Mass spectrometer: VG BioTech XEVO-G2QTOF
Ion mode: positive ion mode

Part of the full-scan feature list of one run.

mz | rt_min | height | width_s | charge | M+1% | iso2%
226.181 | 12.03 | 1.6e2 | 3 | - | - | -
187.122 | 12.03 | 1.1e2 | 9 | - | - | -
705.505 | 12.04 | 3.5e2 | 8 | - | - | -
749.519 | 12.04 | 3.4e2 | 4 | - | - | -
367.193 | 12.04 | 2.9e2 | 3 | - | - | -
525.217 | 12.04 | 1.5e2 | 4 | - | - | -
225.165 | 12.04 | 2.9e2 | 5 | - | - | -
367.182 | 12.04 | 2.6e2 | 5 | - | - | -
240.155 | 12.04 | 2.4e2 | 13 | - | - | -
837.557 | 12.04 | 2.3e2 | 4 | - | - | -
485.353 | 12.04 | 2.2e2 | 7 | - | - | -
618.437 | 12.04 | 2.1e2 | 3 | - | - | -
383.177 | 12.04 | 1.2e2 | 9 | - | - | -
661.460 | 12.05 | 2.7e2 | 6 | - | - | -
240.161 | 12.05 | 2.3e2 | 7 | - | - | -
441.334 | 12.05 | 2.1e2 | 6 | - | - | -
275.123 | 12.05 | 1.5e2 | 5 | - | - | -
233.083 | 12.06 | 1.6e2 | 4 | - | - | -
254.151 | 12.07 | 3.2e2 | 8 | - | - | -
529.385 | 12.07 | 3.1e2 | 7 | - | - | -
381.167 | 12.07 | 2.0e2 | 9 | - | - | -
122.923 | 12.07 | 1.9e2 | 9 | - | - | -
102.072 | 12.07 | 1.8e2 | 7 | - | - | -
337.209 | 12.07 | 1.6e2 | 11 | - | - | -
413.179 | 12.07 | 1.1e2 | 11 | - | - | -
100.074 | 12.08 | 1.4e2 | 6 | - | - | -
70.065 | 12.08 | 1.2e2 | 26 | - | - | -
185.116 | 12.08 | 1.2e2 | 5 | - | - | -
112.014 | 12.08 | 1.1e2 | 8 | - | - | -
235.176 | 12.11 | 1.6e2 | 8 | - | - | -
466.346 | 12.12 | 3.6e2 | 6 | - | - | -
525.229 | 12.12 | 1.3e2 | 9 | - | - | -
336.201 | 12.12 | 1.3e2 | 7 | - | - | -
353.205 | 12.13 | 2.6e2 | 6 | - | - | -
182.189 | 12.13 | 1.2e2 | 6 | - | - | -
363.159 | 12.13 | 1.1e2 | 8 | - | - | -
187.128 | 12.14 | 1.9e2 | 4 | - | - | -
338.346 | 12.14 | 1.8e2 | 7 | - | - | -
236.146 | 12.15 | 3.3e2 | 3 | - | - | -
158.117 | 12.15 | 2.2e2 | 8 | - | - | -
184.138 | 12.15 | 1.7e2 | 6 | - | - | -
233.079 | 12.15 | 1.6e2 | 6 | - | - | -
352.200 | 12.15 | 1.5e2 | 4 | - | - | -
198.150 | 12.15 | 1.3e2 | 7 | - | - | -
246.120 | 12.15 | 1.2e2 | 8 | - | - | -
102.092 | 12.15 | 1.1e2 | 20 | - | - | -
202.179 | 12.16 | 2.2e2 | 6 | - | - | -
415.193 | 12.16 | 1.4e2 | 4 | - | - | -
565.143 | 12.16 | 1.1e2 | 7 | - | - | -
240.165 | 12.16 | 1.1e2 | 4 | - | - | -
466.331 | 12.17 | 2.7e2 | 9 | - | - | -
231.103 | 12.17 | 2.3e2 | 6 | - | - | -
354.405 | 12.17 | 1.9e2 | 3 | - | - | -
142.096 | 12.17 | 1.2e2 | 10 | - | - | -
279.087 | 12.17 | 1.1e2 | 3 | - | - | -
122.093 | 12.20 | 1.2e2 | 4 | - | - | -
338.336 | 12.21 | 2.1e2 | 7 | - | - | -
365.164 | 12.21 | 1.3e2 | 6 | - | - | -
365.169 | 12.22 | 2.8e2 | 15 | - | - | -
88.076 | 12.22 | 2.1e2 | 6 | - | - | -
427.168 | 12.22 | 1.4e2 | 7 | - | - | -
234.960 | 12.26 | 3.5e2 | 6 | - | - | -
170.092 | 12.26 | 1.5e2 | 7 | - | - | -
349.180 | 12.27 | 3.4e2 | 6 | - | - | -
129.065 | 12.27 | 1.6e2 | 6 | - | - | -
191.959 | 12.27 | 1.4e2 | 12 | - | - | -
347.178 | 12.27 | 1.3e2 | 13 | - | - | -
189.959 | 12.27 | 1.3e2 | 15 | - | - | -
235.181 | 12.28 | 1.5e2 | 7 | - | - | -
347.191 | 12.28 | 1.1e2 | 4 | - | - | -
225.164 | 12.29 | 3.1e2 | 4 | - | - | -
207.158 | 12.29 | 2.3e2 | 16 | - | - | -
354.410 | 12.29 | 1.9e2 | 5 | - | - | -
399.197 | 12.29 | 1.8e2 | 4 | - | - | -
240.169 | 12.30 | 1.5e2 | 4 | - | - | -
114.091 | 12.30 | 1.0e2 | 3 | - | - | -
184.984 | 12.30 | 1.1e2 | 13 | - | - | -
369.202 | 12.31 | 2.2e2 | 7 | - | - | -
350.185 | 12.31 | 1.4e2 | 8 | - | - | -
381.170 | 12.31 | 1.2e2 | 6 | - | - | -
200.128 | 12.32 | 3.5e2 | 8 | - | - | -
349.184 | 12.32 | 3.5e2 | 8 | - | - | -
112.090 | 12.32 | 1.7e2 | 9 | - | - | -
366.172 | 12.32 | 1.1e2 | 4 | - | - | -
202.180 | 12.33 | 2.2e2 | 12 | - | - | -
142.098 | 12.33 | 1.4e2 | 26 | - | - | -
171.146 | 12.35 | 3.1e2 | 15 | - | - | -
365.162 | 12.35 | 1.9e2 | 8 | - | - | -
565.147 | 12.35 | 1.4e2 | 5 | - | - | -
140.108 | 12.35 | 1.1e2 | 18 | - | - | -
187.127 | 12.38 | 3.0e2 | 6 | - | - | -
184.132 | 12.38 | 2.4e2 | 6 | - | - | -
111.021 | 12.38 | 1.9e2 | 9 | - | - | -
425.155 | 12.38 | 1.4e2 | 5 | - | - | -
525.217 | 12.39 | 1.6e2 | 10 | - | - | -
429.247 | 12.39 | 1.0e2 | 5 | - | - | -
236.961 | 12.40 | 3.3e2 | 8 | - | - | -
112.087 | 12.40 | 2.4e2 | 17 | - | - | -
171.153 | 12.40 | 2.0e2 | 10 | - | - | -
200.162 | 12.40 | 1.9e2 | 10 | - | - | -
525.227 | 12.40 | 1.9e2 | 9 | - | - | -
198.149 | 12.40 | 1.5e2 | 5 | - | - | -
351.196 | 12.41 | 2.4e2 | 5 | - | - | -
383.179 | 12.41 | 1.4e2 | 3 | - | - | -
112.017 | 12.41 | 1.3e2 | 5 | - | - | -
122.925 | 12.42 | 1.5e2 | 13 | - | - | -
191.965 | 12.42 | 1.4e2 | 5 | - | - | -
465.338 | 12.42 | 1.1e2 | 7 | - | - | -
351.189 | 12.43 | 2.6e2 | 6 | - | - | -
353.213 | 12.43 | 2.2e2 | 6 | - | - | -
337.213 | 12.43 | 1.7e2 | 7 | - | - | -
428.997 | 12.43 | 1.3e2 | 12 | - | - | -
570.352 | 12.43 | 1.1e2 | 7 | - | - | -
335.194 | 12.44 | 2.8e2 | 3 | - | - | -
381.163 | 12.44 | 1.8e2 | 10 | - | - | -
231.105 | 12.44 | 1.7e2 | 8 | - | - | -
136.020 | 12.44 | 1.3e2 | 3 | - | - | -
560.095 | 12.45 | 3.0e2 | 5 | - | - | -
367.188 | 12.45 | 2.9e2 | 10 | - | - | -
353.207 | 12.45 | 2.3e2 | 5 | - | - | -
86.079 | 12.45 | 1.4e2 | 8 | - | - | -
409.173 | 12.45 | 1.3e2 | 10 | - | - | -
275.993 | 12.45 | 1.2e2 | 9 | - | - | -
103.129 | 12.45 | 1.1e2 | 5 | - | - | -
354.409 | 12.46 | 1.6e2 | 8 | - | - | -
537.158 | 12.46 | 1.2e2 | 6 | - | - | -
565.152 | 12.47 | 2.0e2 | 4 | - | - | -
254.159 | 12.49 | 2.1e2 | 5 | - | - | -
70.064 | 12.49 | 1.2e2 | 6 | - | - | -
569.351 | 12.52 | 1.8e2 | 5 | - | - | -
275.128 | 12.52 | 1.6e2 | 5 | - | - | -
338.339 | 12.52 | 1.2e2 | 4 | - | - | -
88.075 | 12.52 | 1.0e2 | 5 | - | - | -
143.131 | 12.53 | 2.2e2 | 5 | - | - | -
200.124 | 12.53 | 2.0e2 | 6 | - | - | -
525.231 | 12.53 | 1.2e2 | 6 | - | - | -
111.090 | 12.54 | 1.7e2 | 4 | - | - | -
429.002 | 12.55 | 2.1e2 | 5 | - | - | -
233.081 | 12.55 | 1.7e2 | 12 | - | - | -
383.186 | 12.55 | 1.3e2 | 9 | - | - | -
235.180 | 12.56 | 1.8e2 | 8 | - | - | -
281.295 | 12.56 | 1.2e2 | 7 | - | - | -
100.071 | 12.56 | 1.0e2 | 4 | - | - | -
122.922 | 12.56 | 2.1e2 | 6 | - | - | -
170.095 | 12.56 | 1.9e2 | 14 | - | - | -
277.989 | 12.56 | 1.6e2 | 5 | - | - | -
129.066 | 12.56 | 1.5e2 | 3 | - | - | -
347.182 | 12.56 | 1.4e2 | 13 | - | - | -
113.108 | 12.56 | 1.0e2 | 7 | - | - | -
251.185 | 12.57 | 2.2e2 | 5 | - | - | -
353.202 | 12.57 | 1.9e2 | 4 | - | - | -
365.175 | 12.58 | 2.8e2 | 11 | - | - | -
363.157 | 12.58 | 2.7e2 | 14 | - | - | -
226.177 | 12.58 | 2.1e2 | 9 | - | - | -
413.178 | 12.58 | 1.7e2 | 8 | - | - | -
198.150 | 12.58 | 1.7e2 | 4 | - | - | -
158.117 | 12.58 | 1.7e2 | 9 | - | - | -
350.183 | 12.58 | 1.4e2 | 2 | - | - | -
338.342 | 12.58 | 1.0e2 | 3 | - | - | -
240.158 | 12.59 | 2.1e2 | 7 | - | - | -
399.194 | 12.59 | 1.9e2 | 8 | - | - | -
337.214 | 12.59 | 1.2e2 | 6 | - | - | -
191.960 | 12.59 | 1.2e2 | 3 | - | - | -
255.155 | 12.59 | 1.0e2 | 12 | - | - | -
59.059 | 12.61 | 1.1e2 | 4 | - | - | -
103.133 | 12.62 | 2.1e2 | 4 | - | - | -
525.223 | 12.62 | 2.0e2 | 2 | - | - | -
207.161 | 12.63 | 2.5e2 | 13 | - | - | -
202.187 | 12.63 | 1.6e2 | 6 | - | - | -
170.090 | 12.63 | 1.6e2 | 6 | - | - | -
103.129 | 12.63 | 1.4e2 | 6 | - | - | -
236.143 | 12.66 | 3.2e2 | 11 | - | - | -
279.091 | 12.66 | 1.6e2 | 5 | - | - | -
198.146 | 12.66 | 1.3e2 | 6 | - | - | -
182.188 | 12.66 | 1.3e2 | 5 | - | - | -
225.165 | 12.67 | 3.2e2 | 5 | - | - | -
184.135 | 12.67 | 2.8e2 | 14 | - | - | -
189.050 | 12.67 | 1.4e2 | 7 | - | - | -
111.090 | 12.67 | 1.2e2 | 8 | - | - | -
202.177 | 12.68 | 3.3e2 | 11 | - | - | -
231.100 | 12.68 | 2.9e2 | 5 | - | - | -
130.154 | 12.68 | 1.7e2 | 4 | - | - | -
116.105 | 12.68 | 1.2e2 | 5 | - | - | -
365.153 | 12.69 | 1.2e2 | 6 | - | - | -
112.086 | 12.70 | 3.4e2 | 11 | - | - | -
234.960 | 12.70 | 3.0e2 | 5 | - | - | -
158.118 | 12.70 | 2.4e2 | 5 | - | - | -
187.123 | 12.70 | 1.8e2 | 9 | - | - | -
207.157 | 12.70 | 1.4e2 | 5 | - | - | -
381.167 | 12.71 | 1.7e2 | 5 | - | - | -
199.179 | 12.71 | 1.1e2 | 5 | - | - | -
70.066 | 12.72 | 1.9e2 | 5 | - | - | -
428.989 | 12.72 | 1.7e2 | 5 | - | - | -
379.148 | 12.72 | 1.2e2 | 12 | - | - | -
425.156 | 12.74 | 1.9e2 | 9 | - | - | -
428.996 | 12.75 | 2.4e2 | 6 | - | - | -
525.220 | 12.75 | 2.2e2 | 3 | - | - | -
102.075 | 12.75 | 1.2e2 | 4 | - | - | -
367.181 | 12.75 | 2.4e2 | 5 | - | - | -
429.236 | 12.75 | 1.6e2 | 5 | - | - | -
